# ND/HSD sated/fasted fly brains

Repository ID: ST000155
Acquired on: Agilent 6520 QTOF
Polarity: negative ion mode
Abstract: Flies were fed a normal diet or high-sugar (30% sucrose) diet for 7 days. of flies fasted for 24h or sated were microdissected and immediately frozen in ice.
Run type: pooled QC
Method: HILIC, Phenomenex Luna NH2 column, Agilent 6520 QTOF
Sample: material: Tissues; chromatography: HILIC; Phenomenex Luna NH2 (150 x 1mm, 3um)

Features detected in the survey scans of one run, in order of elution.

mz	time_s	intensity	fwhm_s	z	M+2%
303.203	310	7.3e2	13	-	-
298.156	311	1.2e3	11	-	-
339.210	311	9.8e2	19	-	-
295.139	311	9.6e2	19	-	-
282.404	311	7.3e2	10	-	-
495.182	312	7.9e2	23	-	-
343.116	312	7.2e2	19	-	-
308.189	314	1.9e3	24	-	-
194.938	315	1.2e3	33	-	-
663.328	316	1.2e3	24	-	-
343.110	316	8.6e2	11	-	-
352.226	317	1.7e3	9	-	-
363.247	317	1.2e3	14	-	-
865.565	317	1.1e3	16	-	-
1030.013	318	1.2e3	25	-	-
116.961	318	9.6e2	14	-	-
361.235	318	7.6e2	22	-	-
807.989	318	7.5e2	29	-	-
692.122	320	1.3e3	17	-	-
271.085	321	7.1e2	44	-	-
605.997	322	7.3e2	19	-	-
794.012	322	7.2e2	18	-	-
958.974	323	8.1e2	73	-	-
693.127	323	8.1e2	17	-	-
365.241	325	1.4e3	7	-	-
271.236	325	1.1e3	15	-	-
177.041	325	9.8e2	44	-	-
116.071	326	9.1e2	7	-	-
849.551	326	8.9e2	23	-	-
373.204	327	1.2e3	29	1	-
969.001	327	8.5e2	69	-	-
209.068	327	8.5e2	20	-	-
941.529	328	7.4e2	41	-	-
341.273	329	7.0e2	23	-	-
897.488	331	1.3e3	39	1	-
883.528	331	1.2e3	34	-	-
467.305	331	7.5e2	29	-	-
865.572	332	9.1e2	34	-	-
121.029	332	7.5e2	35	-	-
939.512	332	7.0e2	24	-	-
